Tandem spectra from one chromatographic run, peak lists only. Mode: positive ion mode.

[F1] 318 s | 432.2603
97.1273 32
99.0325 41
111.0550 30
113.0921 60
123.1183 36
157.0514 38
169.0985 31
171.1289 36
302.3063 45
355.2488 41
381.2835 49
387.2501 34
397.1219 126
415.1276 999

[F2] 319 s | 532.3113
403.2935 269
433.3347 78
445.3214 140
456.3448 93
471.2865 117
473.2650 359
475.2644 270
489.4125 83
497.3975 135
498.3409 187
515.2881 999
516.3455 453
521.8766 118
524.8660 421

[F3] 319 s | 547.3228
357.2656 90
417.2276 305
459.2423 152
485.3752 104
487.1861 218
489.3076 226
501.3798 120
503.2896 163
511.2061 142
512.3105 185
528.6728 106
529.3340 999
530.2557 807
538.2662 119

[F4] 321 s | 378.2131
95.1182 195
97.0175 393
99.0281 582
101.0704 333
113.1185 453
115.0248 338
122.9840 326
137.1185 148
142.0988 151
157.0846 290
159.0447 176
248.0999 465
360.3171 999
361.1828 901

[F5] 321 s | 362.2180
97.0717 129
111.1015 86
113.0878 142
115.1179 94
139.1032 46
156.9959 211
181.1230 52
215.0895 90
232.2642 58
299.2281 67
301.9769 74
327.2252 170
344.2688 200
345.2426 999

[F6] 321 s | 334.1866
99.1224 166
109.0650 97
113.1276 196
115.1339 173
137.1591 79
149.1626 76
157.0061 318
167.2171 126
169.1434 157
171.1913 273
243.1700 76
299.2555 184
316.2806 619
317.1560 999

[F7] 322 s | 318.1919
97.0356 145
99.0199 208
109.0785 66
111.1000 59
113.0249 74
115.0513 69
123.1250 60
127.0331 57
141.1754 72
157.0421 320
169.1715 101
243.1014 82
283.2000 77
301.1228 999

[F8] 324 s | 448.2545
97.1294 126
99.0371 194
109.1155 100
113.0453 122
115.0365 172
123.1431 152
141.0864 140
156.9818 155
169.0806 264
204.1837 106
318.1447 387
371.2782 117
413.1461 330
431.2510 999

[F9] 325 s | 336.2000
97.1212 123
101.1203 110
115.0575 113
164.1133 73
206.1567 74
208.0471 75
222.1870 126
248.2029 139
272.2612 54
276.1532 57
278.1980 88
301.1834 64
318.2450 999
319.2233 342

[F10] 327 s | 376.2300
97.0846 118
99.0234 326
111.0700 56
113.1513 98
115.0708 56
123.0569 75
125.0563 59
127.1586 60
157.0514 411
169.1275 90
299.1557 51
341.2574 286
358.1684 303
359.1786 999

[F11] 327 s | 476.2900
111.0782 54
113.1354 76
123.0949 86
157.0892 74
171.1750 37
181.0711 36
346.2231 133
399.2058 90
418.1678 48
420.2575 134
441.1953 206
457.3465 75
458.3240 159
459.2815 999

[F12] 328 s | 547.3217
359.2028 101
361.2610 123
415.3101 139
417.2903 234
459.3307 142
487.2943 266
489.3252 241
501.1812 130
503.2268 180
511.4083 146
512.3043 196
528.7745 161
529.3870 999
530.2706 764

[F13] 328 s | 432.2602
99.0405 49
113.0229 76
123.1423 42
125.0998 39
127.0312 45
157.1707 50
171.1494 44
227.1323 37
302.1858 55
355.2442 39
381.2206 46
397.1340 144
414.4397 131
415.2190 999

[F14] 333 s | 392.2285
99.1010 194
109.1332 126
111.1217 98
113.1334 230
115.1431 214
148.9919 169
157.1458 251
262.2006 104
341.2636 110
356.1877 125
357.2364 274
373.4488 117
374.2914 978
375.2155 999

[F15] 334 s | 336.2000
111.0857 55
115.0657 66
123.1284 78
218.2410 48
222.1622 84
274.2003 51
275.7986 121
278.2833 109
290.1924 101
294.2945 89
300.2762 71
301.2498 91
318.2151 999
319.1844 305

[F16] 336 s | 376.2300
97.0211 86
99.0373 315
111.0349 90
113.0188 72
115.0785 92
123.1561 72
157.0559 470
169.0715 73
299.0328 82
313.1375 52
316.2135 53
341.1052 338
358.4144 267
359.1526 999

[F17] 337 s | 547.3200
303.1862 110
377.2193 101
417.2718 302
459.2489 208
473.3216 95
487.3088 270
489.3409 162
501.4203 124
511.4961 117
512.3395 180
528.7902 178
529.4255 999
530.3329 959
538.5710 190

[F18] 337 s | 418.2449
99.1343 59
123.1290 72
275.1300 58
331.3134 103
359.1202 167
361.2223 116
363.2003 214
373.2464 126
375.3358 60
383.1745 110
384.1661 95
391.3260 84
401.2345 999
402.2883 297

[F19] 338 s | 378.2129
97.1073 387
99.1090 436
101.1053 234
111.1360 233
113.0939 303
115.1460 296
123.0460 272
141.1093 183
157.1397 283
231.1875 179
248.0987 412
343.2050 207
360.2550 999
361.2092 660

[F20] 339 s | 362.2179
97.1205 147
99.0526 235
101.1269 199
111.1423 61
113.1150 178
123.1113 112
141.1828 84
157.1597 80
181.2039 80
215.1913 78
302.2165 60
327.2377 71
344.1915 370
345.1955 999

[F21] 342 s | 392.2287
97.1115 193
99.0199 262
113.0271 250
115.1509 165
123.1286 145
127.0298 120
157.0086 292
169.0656 133
329.1711 137
357.1310 380
373.3815 131
374.2267 805
375.1501 979
392.2258 999

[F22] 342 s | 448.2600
99.0372 163
109.0742 172
113.0890 165
115.0693 206
141.0688 157
157.0312 158
169.0217 247
204.1901 143
318.2788 346
371.2538 137
403.3181 145
413.2675 242
430.3533 405
431.2106 999

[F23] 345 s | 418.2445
275.1265 69
331.2663 112
345.2855 58
357.2779 83
359.3448 204
361.2409 76
363.2587 309
373.4097 117
375.3105 82
377.2672 53
383.3607 168
384.2745 74
401.3184 999
402.2161 281

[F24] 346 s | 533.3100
347.2272 68
375.2176 69
403.2639 212
445.3851 145
459.3269 87
473.2183 293
475.3816 180
487.3711 103
489.2303 102
497.3146 148
498.2219 194
515.2733 999
516.2661 450
524.8109 500

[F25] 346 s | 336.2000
97.0979 51
115.0991 61
123.0117 69
157.1021 66
222.1538 58
276.2400 88
277.1480 67
278.1976 84
285.0943 83
292.2274 89
300.2446 65
301.0955 89
318.1895 999
319.2014 334

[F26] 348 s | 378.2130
97.1306 440
99.0637 796
115.0548 668
123.0699 360
137.1128 166
141.1587 275
142.1357 180
157.1175 383
248.1860 287
318.2469 147
343.2584 203
359.2393 201
360.3039 999
361.2070 833

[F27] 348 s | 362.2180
97.1226 159
101.0936 116
111.1197 57
113.1040 195
115.1291 108
123.1180 80
157.1730 174
181.1544 56
232.1656 78
275.2184 55
302.3065 54
327.2175 59
344.2394 322
345.2100 999

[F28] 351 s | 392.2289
97.1041 248
99.0408 286
111.0941 155
113.1169 301
123.1568 170
157.0419 321
169.0214 116
262.1646 109
280.2811 114
341.2607 125
357.2271 350
374.3751 986
375.2020 999
384.3964 126

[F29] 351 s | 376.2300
97.0787 120
99.0774 284
111.1506 58
113.1279 108
115.1555 58
123.0912 82
157.0643 414
169.1398 86
246.1980 53
299.1667 97
331.1677 57
341.1047 373
358.2513 275
359.1783 999

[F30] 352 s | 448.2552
109.0908 101
111.1289 119
113.0267 155
115.0281 192
123.1482 179
141.1716 149
157.1638 125
169.0858 332
301.1458 104
318.1359 380
403.3410 177
413.1487 341
430.4621 419
431.1985 999

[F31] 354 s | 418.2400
97.1158 86
99.0674 107
109.1059 44
123.0947 75
157.1096 113
169.1799 47
288.2122 47
341.1145 87
355.0787 56
358.1483 64
382.2060 47
383.2265 272
400.2298 267
401.1575 999

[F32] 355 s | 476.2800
111.0825 43
113.0313 87
123.0429 84
157.0767 72
215.1069 47
346.2288 113
399.2079 82
416.3279 58
419.2820 87
420.2394 295
441.1664 197
457.2639 94
458.2723 185
459.2548 999

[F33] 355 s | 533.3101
375.2032 73
403.2961 206
433.2716 72
445.2478 159
457.3764 80
473.2853 362
475.2755 288
487.5186 91
497.4180 141
498.2977 211
514.3993 86
515.4357 999
516.3555 427
524.8987 407

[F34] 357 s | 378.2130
99.1073 481
101.1150 259
113.1466 342
123.0489 394
141.1521 288
142.1687 221
157.0303 495
158.9754 167
248.2282 328
290.2404 183
342.2899 171
343.2197 143
360.3084 999
361.1477 463

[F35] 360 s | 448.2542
99.1181 149
111.0086 128
115.0559 141
123.0995 154
141.0604 167
157.1592 151
169.0879 243
204.1797 129
318.2228 404
371.2971 134
403.2546 179
413.2284 289
430.3297 363
431.2259 999

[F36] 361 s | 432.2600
97.0556 36
99.0402 54
111.0561 49
113.0081 62
123.1201 43
157.0930 37
171.1101 35
302.1698 76
355.1723 38
357.2256 36
381.2259 41
397.2201 81
414.3991 163
415.1922 999

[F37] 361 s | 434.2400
97.0748 104
99.0413 185
113.0811 131
115.1030 99
123.1232 132
141.0637 103
157.0847 159
304.1039 117
374.2681 96
383.1729 89
399.2161 271
415.3195 156
416.3263 466
417.2137 999

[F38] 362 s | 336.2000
97.0648 425
98.9295 371
99.0436 481
115.0748 412
122.9581 366
123.0802 400
131.0707 488
168.0423 331
204.1390 514
205.1012 378
208.9668 360
295.2081 324
318.2106 999
318.2465 773

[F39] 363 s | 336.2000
97.0411 133
99.0944 83
123.1274 137
206.1363 79
222.1642 80
248.0906 80
276.1996 140
278.2178 90
290.2070 100
294.1624 138
300.0702 137
301.0512 88
318.2461 999
319.2038 439

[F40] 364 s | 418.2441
123.1062 50
289.2449 44
319.2900 48
331.3940 135
357.3687 43
359.2841 132
361.1787 98
363.1750 451
373.2478 87
375.3670 74
383.3815 80
384.2572 70
401.3041 999
402.3333 274

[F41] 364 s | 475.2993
99.0224 57
111.0640 52
112.9812 84
123.1099 95
157.1295 80
346.2435 92
399.1241 74
416.2014 60
419.2604 123
420.2188 512
441.2709 170
457.3703 106
458.2993 230
459.2226 999

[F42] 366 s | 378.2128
97.0624 375
99.0661 774
112.9601 508
123.0972 366
141.1858 409
142.1571 287
157.1398 465
248.0501 352
295.2663 160
342.3405 170
343.1914 203
359.2715 146
360.2768 831
361.2253 999

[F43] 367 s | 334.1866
99.1335 113
101.1367 209
109.1460 125
111.1369 80
113.1139 171
115.1075 142
141.0817 68
149.0885 136
167.0881 165
169.1390 155
171.1297 333
299.1201 134
316.2719 417
317.1557 999

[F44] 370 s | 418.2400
97.0930 78
99.0545 113
113.1345 63
123.1521 101
157.0727 109
169.1012 47
288.1445 53
341.1306 70
355.3076 71
358.2628 66
373.1894 61
383.2657 280
400.1545 340
401.1849 999

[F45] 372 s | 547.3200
417.3410 212
443.3701 55
459.2411 133
473.3700 63
487.2439 212
489.3419 141
501.4851 74
503.4396 82
511.4580 143
512.4062 156
515.2833 65
529.4354 999
530.3777 702
538.4567 66

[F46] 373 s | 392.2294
97.0291 162
99.0034 218
111.0704 150
113.0157 238
115.1314 160
157.1107 211
329.2245 136
332.2640 135
341.1865 127
356.4269 218
357.2372 271
373.2180 133
374.2972 955
375.1796 999

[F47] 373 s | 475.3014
99.1345 56
113.0947 60
123.0351 97
157.1364 103
346.2894 122
364.2485 58
399.1404 81
416.0931 80
419.3149 167
420.2599 618
441.2400 200
457.4942 91
458.3559 202
459.2579 999

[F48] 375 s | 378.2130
95.1282 193
97.0313 544
99.0671 550
101.1229 277
111.0767 197
113.1125 347
115.1082 579
139.0375 236
141.1475 436
157.0567 421
248.2433 513
343.1870 206
360.2709 999
361.3057 739

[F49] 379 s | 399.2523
98.9841 128
101.0960 150
109.1013 19
111.0440 23
123.0418 41
124.9999 69
143.0106 233
181.0831 23
183.0633 23
199.0733 999
243.0999 44
267.1200 42
299.1624 168
381.3177 18

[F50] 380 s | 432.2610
97.1339 39
99.1244 46
113.1232 47
115.1029 29
123.0640 54
127.1649 31
153.1160 34
157.1519 43
169.2074 34
171.1635 32
302.2482 53
381.2596 56
397.1959 154
415.2922 999

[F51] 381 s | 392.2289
97.0360 187
99.0719 170
113.0605 239
115.1230 124
123.0983 137
149.0402 111
157.0523 149
280.2155 112
332.2117 136
356.1938 125
357.1555 247
373.3762 118
374.2507 999
375.1776 818

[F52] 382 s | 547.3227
374.2681 52
417.2512 178
443.2976 47
459.3396 101
470.3254 52
487.2451 224
489.4223 103
501.2634 86
503.5435 51
511.4288 119
512.3679 107
529.4406 999
530.4052 666
538.6219 74

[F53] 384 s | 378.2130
85.1062 139
97.0767 368
99.0319 583
101.0587 209
111.0388 209
113.1480 513
115.0288 438
123.0934 142
141.1463 373
157.0685 501
248.1728 327
318.2193 153
360.2264 999
361.1415 644

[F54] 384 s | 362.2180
95.1185 70
97.0934 108
99.0221 171
111.1072 98
113.1251 210
115.0429 70
123.1071 134
141.0834 64
157.0772 124
215.2067 91
232.2032 103
327.1655 93
344.3421 427
345.1487 999

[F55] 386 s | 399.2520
98.9841 96
101.0960 122
123.0417 34
125.0000 49
143.0106 183
181.0840 22
199.0733 999
225.0899 17
243.0995 45
267.1208 28
296.2950 17
299.1624 214
381.3142 24
399.2540 17

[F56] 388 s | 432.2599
99.1025 44
112.9737 59
123.0921 40
127.0548 35
153.0866 35
157.1064 49
171.1257 32
302.2646 55
355.2316 55
381.1857 38
397.2950 123
413.4279 30
414.4767 170
415.2383 999

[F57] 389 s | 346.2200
110.9730 26
113.0987 75
123.0787 26
157.0826 25
234.2009 19
269.3356 19
271.1835 30
283.2498 27
287.3160 21
295.1188 65
301.2842 19
311.1640 46
328.2880 172
329.1956 999

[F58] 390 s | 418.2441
123.1184 82
149.1164 61
275.0867 111
331.3145 194
359.2838 154
361.2293 80
363.1635 580
373.3467 80
375.3178 67
383.4117 215
384.2889 56
400.6886 78
401.3267 999
402.2934 302

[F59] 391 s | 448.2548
97.1200 141
99.0413 162
115.0623 157
141.0962 262
169.0439 219
289.1551 149
290.2264 108
318.1523 302
371.2795 107
403.1708 255
413.2036 280
429.5008 136
430.3574 450
431.2176 999

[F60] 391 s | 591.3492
419.3500 73
461.3327 209
477.2860 88
491.4810 82
503.3068 169
529.5574 78
531.3150 232
533.3671 212
545.5438 79
547.2781 85
555.3984 79
556.3857 81
573.3179 999
574.4393 680

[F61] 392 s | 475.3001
99.0928 52
113.0292 112
123.0562 98
157.1802 75
329.1783 53
346.1756 88
399.2706 87
419.3500 153
420.1979 501
441.3118 198
457.3457 150
458.5525 400
459.2663 999
475.3062 924

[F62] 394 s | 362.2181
99.0811 279
101.1290 214
109.0728 63
111.0643 86
113.1502 134
115.1562 88
123.1075 130
137.1480 78
157.1606 275
302.2468 68
317.0345 71
327.1632 103
344.1534 247
345.1541 999

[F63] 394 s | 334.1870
97.1293 288
101.0918 391
111.0492 268
113.1404 316
115.1009 214
141.1349 162
149.1347 290
157.1032 172
169.1263 297
171.0945 332
274.2036 178
299.1949 223
316.2656 725
317.2402 999

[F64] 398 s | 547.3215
417.2616 185
433.4434 59
459.2907 156
485.5303 113
487.2923 181
489.3514 122
501.4434 67
503.4243 61
511.4424 106
512.2355 84
528.5195 87
529.3945 999
530.3657 671
538.5813 98

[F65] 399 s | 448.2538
99.0765 209
115.1248 177
123.0657 155
141.0994 267
157.1380 123
169.0435 232
204.1324 124
289.0796 142
290.2183 223
318.2033 366
403.3276 231
413.2436 283
430.3710 421
431.3411 999

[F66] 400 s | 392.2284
99.0000 199
111.0763 92
113.0800 230
115.0554 91
123.1629 97
149.1374 110
157.1100 176
280.2599 142
329.2772 88
332.1241 157
357.2211 277
373.3219 174
374.2917 999
375.1806 762

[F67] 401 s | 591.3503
445.3683 61
461.3681 147
491.3556 98
503.4476 78
515.4260 70
517.3644 69
529.5882 84
531.3022 246
533.3171 176
545.4849 81
555.4525 96
556.3998 125
573.3690 999
574.4319 658

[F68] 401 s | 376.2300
97.0723 85
99.0376 377
111.0622 85
113.0179 102
115.0448 61
123.1604 88
157.0637 498
169.1208 81
299.2619 63
316.1539 87
317.1811 81
341.1287 402
358.3528 344
359.1382 999

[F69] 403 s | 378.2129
99.0466 680
101.1087 171
109.0755 158
111.1476 230
113.0842 297
115.0608 473
123.0572 474
141.1475 404
157.1891 329
248.0865 399
318.3113 186
359.6687 192
360.3040 999
361.2612 781

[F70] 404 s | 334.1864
97.1308 381
99.0152 254
111.1347 163
113.1370 257
115.1139 240
149.0550 134
157.1939 154
167.1521 259
169.1126 320
171.1502 346
274.2840 197
299.3281 127
316.2434 999
317.1856 948

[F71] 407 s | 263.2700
109.1084 17
123.0918 33
132.1333 999
151.0709 21
167.1073 20
189.1031 26
203.1679 38
205.2364 34
217.1620 40
221.1957 20
227.1595 20
235.2167 19
245.1853 404
246.0863 21

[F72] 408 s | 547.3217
361.2634 57
417.2587 184
459.3858 155
485.4747 79
487.3306 214
489.4042 117
501.3821 119
503.3816 68
511.4399 67
512.2880 128
528.6015 133
529.4230 999
530.3359 696
538.3663 53

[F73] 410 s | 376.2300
99.0796 359
101.1010 59
111.1431 63
113.1153 133
115.1055 99
125.0421 54
141.0841 63
157.0323 497
169.1417 60
299.2241 54
316.2681 106
341.1491 331
358.3889 339
359.2067 999

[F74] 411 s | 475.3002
99.0422 40
113.0441 71
123.0725 93
157.0646 45
181.1834 49
346.2065 83
399.2010 88
416.2829 69
419.2945 102
420.2091 482
441.2426 170
457.3665 140
458.3626 247
459.2423 999

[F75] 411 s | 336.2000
97.0645 645
113.0603 388
115.0744 415
123.0807 784
123.1174 434
124.0828 364
143.1811 348
164.1075 557
204.1387 517
222.1488 516
248.2033 384
317.8344 368
318.2087 999
318.2443 513

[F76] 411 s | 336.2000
97.0627 133
100.9732 105
111.1424 117
115.1071 87
123.0831 113
164.1261 111
222.1851 100
248.1095 72
276.2618 143
278.2691 80
300.3149 128
301.3056 88
318.2742 999
319.1889 609

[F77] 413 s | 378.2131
95.0121 234
97.1295 405
99.1096 390
111.1091 171
113.1064 342
115.1466 497
123.0531 312
137.1214 131
157.1058 224
231.1147 146
248.2343 255
290.3178 193
360.2105 999
361.1729 775

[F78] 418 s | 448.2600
99.0582 257
115.1257 141
141.1621 435
157.0958 154
169.1297 265
289.0407 206
290.2238 434
318.1707 307
371.2901 165
403.2785 224
413.2453 289
429.6702 224
430.3921 450
431.2213 999

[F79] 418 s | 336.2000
97.0646 836
104.0964 393
123.0814 703
131.0703 409
137.0971 447
142.0510 427
164.1072 600
237.8977 467
303.9566 379
305.7477 358
318.2110 999
318.2480 822
318.2869 390
331.9733 436

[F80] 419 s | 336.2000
123.1156 170
139.0995 93
177.1023 64
178.1468 100
179.2325 77
206.2351 63
276.1454 110
277.3277 122
290.2151 88
292.2539 63
294.2244 64
300.2906 100
318.2534 999
319.2219 607

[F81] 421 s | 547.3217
403.3895 31
417.1617 115
447.2870 38
459.2597 97
485.4724 41
487.3297 110
489.3079 76
501.3857 46
503.0995 56
511.3824 71
512.3449 69
529.2876 827
530.2994 469
547.3141 999

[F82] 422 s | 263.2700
123.0959 31
132.1270 999
135.1044 17
149.0718 17
151.1381 13
167.1903 19
203.0838 32
205.1446 35
217.1399 39
221.2383 21
227.1158 31
235.1496 20
245.1811 366
246.1063 16

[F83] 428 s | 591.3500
401.3283 70
461.2592 220
491.3997 81
503.3378 183
529.4691 73
531.3540 210
533.3613 294
545.3984 115
547.1351 120
555.3281 109
556.2276 84
572.6437 177
573.4521 999
574.3925 829

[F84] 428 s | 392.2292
98.9815 234
113.0409 222
123.1113 113
149.0502 168
150.1741 119
157.0824 218
166.9785 128
280.1470 193
329.0740 122
332.2899 201
356.3146 144
357.1984 244
374.3454 999
375.1956 773

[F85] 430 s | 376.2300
99.0494 331
111.1297 86
113.0892 120
123.1225 60
127.0915 48
157.0603 463
169.0703 73
215.0717 46
299.0649 86
313.1928 57
316.1982 73
341.0855 332
358.4298 364
359.1799 999

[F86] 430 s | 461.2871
99.0435 402
109.1016 671
113.0598 570
123.0805 999
123.1169 614
139.8326 360
255.1230 589
279.3460 376
329.1611 381
373.2643 341
381.6535 322
387.1741 466
443.3900 323
455.9943 342

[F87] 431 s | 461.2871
255.2491 73
289.2407 76
303.1813 65
307.2231 61
329.2640 61
387.2838 56
401.2771 122
403.2231 80
405.2931 62
417.2719 58
425.2745 112
426.2932 85
443.2772 999
444.3190 363

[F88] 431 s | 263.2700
123.1044 21
132.1120 999
146.1126 24
151.1655 19
167.0740 22
175.1089 15
187.2306 16
203.0494 25
205.1379 27
217.1879 33
221.0981 24
227.1328 21
235.2268 21
245.1336 339

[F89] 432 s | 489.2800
95.0856 697
99.0440 560
109.1011 999
111.0799 565
113.0599 686
123.0801 650
123.1171 736
133.0863 789
169.0837 552
255.1176 743
401.3379 578
443.3889 695
471.3427 854
471.4004 582

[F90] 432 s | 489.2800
255.1465 50
319.1852 54
359.2253 78
401.1896 167
429.3777 118
431.2174 120
433.3342 66
443.4254 71
445.3383 91
453.4305 115
454.4512 57
471.3398 999
472.3211 356
480.8301 345

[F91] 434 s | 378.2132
99.0243 507
101.0755 274
111.1341 157
113.0756 329
115.0730 502
141.1069 206
142.1370 174
157.1412 216
159.1665 127
248.1352 339
318.0432 153
343.3104 175
360.2374 999
361.1995 630

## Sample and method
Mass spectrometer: LTQ Velos ETD
Run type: blank
Method: LC-MS/MS lipidomics, positive mode
Title: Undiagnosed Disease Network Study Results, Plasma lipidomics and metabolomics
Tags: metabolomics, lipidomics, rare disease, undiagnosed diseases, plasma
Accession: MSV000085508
